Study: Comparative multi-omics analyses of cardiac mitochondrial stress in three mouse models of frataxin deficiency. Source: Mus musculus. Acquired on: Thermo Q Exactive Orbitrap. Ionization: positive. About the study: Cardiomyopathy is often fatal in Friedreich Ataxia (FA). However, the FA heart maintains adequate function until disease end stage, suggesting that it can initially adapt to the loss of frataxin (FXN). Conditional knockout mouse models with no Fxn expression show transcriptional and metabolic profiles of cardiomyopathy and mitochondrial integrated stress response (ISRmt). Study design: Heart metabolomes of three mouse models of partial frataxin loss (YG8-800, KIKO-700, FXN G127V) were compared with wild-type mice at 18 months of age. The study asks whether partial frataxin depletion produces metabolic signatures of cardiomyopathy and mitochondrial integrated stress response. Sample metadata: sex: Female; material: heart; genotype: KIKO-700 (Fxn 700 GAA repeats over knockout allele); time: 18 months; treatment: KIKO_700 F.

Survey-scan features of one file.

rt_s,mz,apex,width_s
7,83.060,3.1e6,8
18,81.045,1.8e6,13
27,171.149,1.6e6,15
31,136.062,1.4e6,16
32,130.159,7.4e5,169
34,123.055,1.7e6,46
40,171.149,1.5e6,13
52,81.045,2.0e6,38
52,136.062,1.3e6,16
54,171.149,1.5e6,5
67,171.149,1.5e6,9
78,81.045,1.8e6,8
83,81.045,1.9e6,12
84,136.062,1.2e6,36
86,123.055,1.6e6,105
86,171.149,1.4e6,16
94,171.149,1.5e6,7
107,171.149,1.3e6,9
112,421.317,3.9e6,13
112,616.463,6.6e5,11
115,393.286,1.2e7,14
115,376.259,4.5e6,13
115,558.421,2.2e6,11
116,500.379,6.7e6,13
116,460.269,5.7e5,11
117,432.238,6.2e5,13
117,505.335,5.0e5,13
118,442.337,9.8e6,13
118,83.060,5.9e6,9
118,425.311,4.8e5,11
120,447.293,1.0e6,15
121,384.295,6.4e6,14
121,367.269,1.8e6,14
122,288.253,1.0e6,13
123,650.396,6.3e5,16
125,389.251,1.4e6,14
125,584.356,5.8e5,20
125,672.409,5.5e5,18
125,694.422,4.7e5,16
126,309.227,3.3e6,11
126,326.253,2.2e6,10
126,628.383,6.6e5,18
126,606.370,6.2e5,17
126,562.344,5.2e5,19
127,331.209,1.1e6,10
127,354.285,5.6e5,11
129,83.060,6.9e6,17
129,81.045,2.0e6,70
129,171.149,1.2e6,18
129,736.432,4.9e5,15
129,652.411,4.6e5,14
129,540.330,4.6e5,17
130,251.185,1.1e7,10
130,273.167,2.3e6,9
130,296.243,9.1e5,10
130,268.212,7.4e5,9
131,608.385,7.3e5,14
131,692.406,6.7e5,15
132,564.359,1.2e6,13
132,604.354,9.9e5,14
132,648.380,8.7e5,14
132,524.371,7.5e5,19
134,520.333,1.8e6,13
134,171.149,1.2e6,12
135,560.328,9.2e5,13
136,476.307,2.8e6,12
136,516.302,9.0e5,12
138,114.066,6.5e6,22
138,83.060,6.1e6,32
138,432.280,3.7e6,10
138,472.275,5.9e5,12
138,291.199,5.0e5,13
140,388.254,4.1e6,10
140,193.144,1.0e6,9
144,344.228,3.5e6,11
144,327.201,5.0e5,11
148,300.202,2.5e6,9
148,283.175,1.1e6,9
148,328.233,6.7e5,8
148,305.157,5.4e5,8
149,88.076,7.4e5,4
155,239.149,2.2e6,8
155,256.175,1.6e6,9
155,284.207,1.4e6,8
155,261.131,7.7e5,8
156,88.076,7.7e6,9
156,192.160,2.7e6,11
157,88.076,6.1e6,4
163,218.211,1.2e6,15
164,195.123,4.1e6,8
164,240.180,2.2e6,8
164,217.105,1.2e6,8
164,316.248,8.3e5,15
164,212.149,7.0e5,8
165,81.045,1.9e6,8
168,171.149,1.2e6,19
169,239.079,1.4e6,8
169,226.084,1.1e6,8
169,198.053,9.8e5,8
169,222.053,8.9e5,8
169,181.026,5.4e5,7
177,114.066,6.0e6,19
177,288.217,4.1e6,7
177,81.045,2.0e6,16
177,151.097,1.9e6,5
177,168.123,8.1e5,5
177,173.078,6.9e5,5
177,196.154,4.7e5,5
177,244.191,4.6e5,5
178,310.201,7.6e5,7
180,247.166,3.1e6,11
180,124.087,1.0e6,11
180,274.201,7.6e5,7
180,330.227,5.1e5,9
180,286.201,4.5e5,8
188,171.149,1.2e6,17
194,298.097,5.3e5,30
207,171.149,1.3e6,29
209,260.186,3.6e6,38
211,158.081,4.3e5,22
213,123.055,4.0e7,26
215,83.060,4.9e6,9
217,114.066,6.0e6,38
219,146.081,5.3e6,18
219,81.045,1.9e6,16
219,153.066,6.2e5,17
226,83.060,3.8e6,5
229,81.045,1.9e6,8
235,220.133,4.3e5,33
237,81.045,1.8e6,8
241,81.045,1.8e6,7
243,250.093,5.3e5,24
247,83.060,4.0e6,9
261,176.092,1.1e6,37
261,158.081,5.4e5,36
265,81.045,2.1e6,61
266,83.060,3.9e6,7
273,246.170,4.3e6,36
273,247.167,1.6e6,151
287,134.081,1.9e6,16
287,171.149,1.4e6,143
289,130.159,1.3e6,33
294,244.154,1.4e6,21
297,257.100,5.8e5,23
300,83.060,5.5e6,6
300,240.102,4.2e6,19
300,126.022,4.6e5,17
302,208.100,1.1e7,18
302,230.082,1.2e6,21
302,114.091,7.4e5,9
303,165.051,9.4e5,50
304,82.053,5.1e5,93
306,105.042,4.3e5,193
307,150.113,1.6e6,11
309,475.197,5.1e5,10
314,232.154,6.5e7,18
314,114.091,8.1e5,8
314,254.136,5.3e5,17
318,160.133,9.7e5,14
318,234.159,4.4e5,18
320,269.101,3.6e6,20
320,268.089,2.3e6,18
320,268.123,9.9e5,18
323,268.104,3.4e8,19
323,290.086,2.5e6,20
323,633.169,6.4e5,18
324,105.042,7.6e5,17
324,95.060,6.7e5,17
325,83.060,8.1e6,14
325,81.045,1.9e6,15
325,122.081,1.7e6,231
325,479.192,4.9e5,20
325,407.099,4.6e5,30
325,268.128,4.5e5,20
325,177.088,4.3e5,25
326,234.077,1.1e6,20
328,350.094,8.7e5,24
330,81.045,1.4e6,10
330,230.139,5.6e5,17
331,136.062,3.5e7,28
332,137.059,6.9e5,20
336,276.180,3.0e6,14
336,137.059,6.4e5,5
337,118.086,1.7e6,42
345,115.070,1.1e6,8
346,136.048,1.2e6,17
347,114.066,2.4e7,17
347,227.125,2.4e6,13
347,81.045,1.7e6,8
347,95.060,7.0e5,28
349,165.051,1.6e6,33
349,172.119,1.1e6,17
349,210.134,8.3e5,16
351,115.070,1.0e6,9
354,146.118,5.7e6,7
355,230.139,5.2e5,17
358,81.045,1.8e6,27
359,165.051,1.6e6,14
360,218.139,5.2e7,14
360,240.120,4.9e5,15
363,146.118,1.0e7,15
363,158.118,8.2e6,14
363,83.060,6.4e6,50
363,216.171,9.0e5,13
363,95.060,6.5e5,6
367,241.155,6.7e6,18
367,95.060,6.0e5,5
370,229.145,7.9e5,16
373,229.167,1.0e6,18
373,229.143,9.1e5,16
373,229.164,8.4e5,16
374,251.137,2.2e6,14
374,457.302,1.9e6,9
374,165.051,1.6e6,6
374,318.191,5.0e5,13
375,229.155,1.4e8,18
375,230.152,1.0e6,15
377,81.045,1.7e6,38
377,118.086,6.5e5,18
377,138.043,5.7e5,6
380,181.010,5.5e5,19
382,81.045,1.5e6,5
382,276.181,1.1e6,14
382,138.043,6.5e5,9
382,178.072,6.4e5,16
383,137.046,4.5e7,18
383,159.028,1.0e7,18
383,295.066,3.6e6,14
383,200.054,2.5e6,19
383,273.084,7.2e5,15
384,175.002,1.1e6,18
385,276.040,5.2e5,18
388,83.060,5.1e6,11
389,118.086,8.0e5,10
391,144.102,4.7e6,4
391,178.086,5.3e5,14
391,124.087,4.2e5,46
392,200.034,9.6e5,21
392,130.159,6.2e5,92
392,241.061,6.1e5,21
392,203.063,5.0e5,18
393,136.062,2.6e6,143
393,174.160,5.4e5,14
394,184.057,4.8e5,23
398,118.086,7.0e5,6
400,144.102,2.2e7,14
400,202.155,2.2e6,13
400,145.105,1.7e6,14
401,76.076,1.4e6,5
404,219.170,1.9e6,9
405,262.165,4.6e6,12
406,118.086,8.8e5,9
407,166.086,1.9e7,13
407,120.081,5.6e6,13
407,215.139,8.9e5,44
409,151.144,9.2e6,11
409,76.076,3.7e6,13
411,118.123,4.4e5,16
412,86.096,5.9e5,5
415,83.060,6.4e6,49
415,81.045,1.6e6,21
415,279.191,4.8e5,9
416,204.139,5.4e5,16
417,133.105,9.8e5,8
419,205.121,1.6e6,15
419,85.028,8.1e5,11
419,145.050,7.0e5,17
420,204.123,3.9e8,17
420,407.239,8.6e6,11
420,226.105,4.4e6,15
420,432.271,5.6e5,15
421,132.102,2.3e7,15
421,86.096,2.1e6,9
422,204.115,2.9e6,15
422,173.128,6.7e5,15
422,95.060,5.9e5,279
424,165.051,2.4e6,50
424,182.048,4.6e5,12
426,114.066,4.9e6,120
426,321.202,1.6e6,9
427,114.091,8.5e5,152
427,186.113,4.4e5,15
429,292.073,1.0e6,24
429,257.147,4.3e5,10
429,408.083,4.2e5,26
431,137.041,4.2e5,10
432,118.086,7.0e7,14
432,176.139,5.4e6,16
432,140.068,1.8e6,14
434,178.072,8.0e5,17
435,137.046,6.0e7,17
435,269.088,2.5e7,17
435,537.169,6.3e6,14
435,559.151,5.5e6,15
435,122.081,2.4e6,109
435,242.100,2.1e6,14
435,218.139,9.6e5,14
436,220.118,8.0e6,15
436,138.043,9.2e5,16
440,332.096,1.9e6,22
441,248.149,3.2e7,14
441,291.070,9.8e6,24
441,81.045,1.5e6,95
441,307.044,1.3e6,22
442,83.060,5.0e6,5
443,86.096,1.1e6,14
443,327.141,6.3e5,19
445,155.054,7.3e5,11
447,176.128,1.7e7,12
447,83.060,4.7e6,9
454,138.055,3.5e6,12
455,166.086,1.7e6,7
458,83.060,4.3e6,9
459,138.055,3.4e6,9
459,166.086,2.5e6,8
459,162.113,6.2e5,13
465,205.097,4.2e6,15
465,112.051,1.3e6,14
467,188.071,2.5e6,15
467,244.093,2.1e6,14
467,266.075,1.1e6,13
468,133.032,9.0e5,14
469,150.059,8.4e6,14
471,180.033,4.8e5,14
482,196.097,1.6e6,12
484,104.071,1.2e6,21
488,130.086,1.2e6,15
496,192.123,4.2e5,14
497,184.064,6.9e5,12
497,176.128,6.8e5,14
502,118.086,1.3e7,15
502,104.107,1.7e6,4
502,119.090,7.6e5,15
503,241.155,5.4e6,19
503,170.092,2.1e6,11
503,160.097,1.8e6,11
503,72.081,7.2e5,15
504,116.071,2.5e7,14
504,117.074,1.4e6,14
504,322.055,4.8e5,11
505,306.081,2.1e6,12
507,284.099,1.9e6,16
507,152.057,1.6e6,15
507,255.065,4.6e5,15
510,165.051,3.5e6,108
512,105.110,3.1e6,16
515,104.107,5.4e7,15
515,225.072,5.5e5,130
517,229.155,8.3e7,16
517,83.060,4.8e6,6
517,114.066,4.3e6,20
517,251.137,7.2e5,15
517,105.042,4.8e5,201
518,222.055,3.8e6,168
518,206.078,2.0e6,143
518,241.050,1.3e6,128
518,230.152,6.1e5,17
519,229.167,5.5e5,15
519,167.049,4.9e5,137
519,229.164,4.7e5,16
520,181.028,6.8e6,160
522,200.023,5.4e5,128
524,222.005,7.2e5,89
524,140.002,6.3e5,135
524,332.254,5.2e5,16
524,166.052,4.4e5,95
525,162.104,1.7e6,12
525,162.102,7.4e5,11
528,114.091,8.3e5,7
530,162.112,3.2e8,18
530,160.133,1.2e8,16
530,184.095,3.0e6,14
530,319.259,4.7e5,7
531,323.218,2.8e6,11
531,321.238,2.8e6,10
531,163.110,1.2e6,17
531,81.045,1.2e6,9
533,123.084,1.6e6,4
534,146.118,8.2e6,20
534,265.212,7.9e6,10
534,162.118,2.0e6,20
534,263.233,5.1e5,10
535,123.055,1.9e6,25
535,162.122,8.5e5,20
538,104.107,1.1e8,10
539,182.081,2.5e6,19
539,243.183,9.8e5,6
540,136.062,1.8e6,6
540,233.167,4.6e5,9
540,325.146,4.5e5,19
541,83.060,4.2e6,15
541,124.076,4.5e5,9
542,122.077,1.7e6,9
542,81.045,1.3e6,47
542,122.075,6.4e5,12
544,104.071,6.5e6,10
544,140.002,5.7e5,41
545,122.081,2.6e8,17
545,123.084,1.2e7,16
545,114.066,4.3e6,56
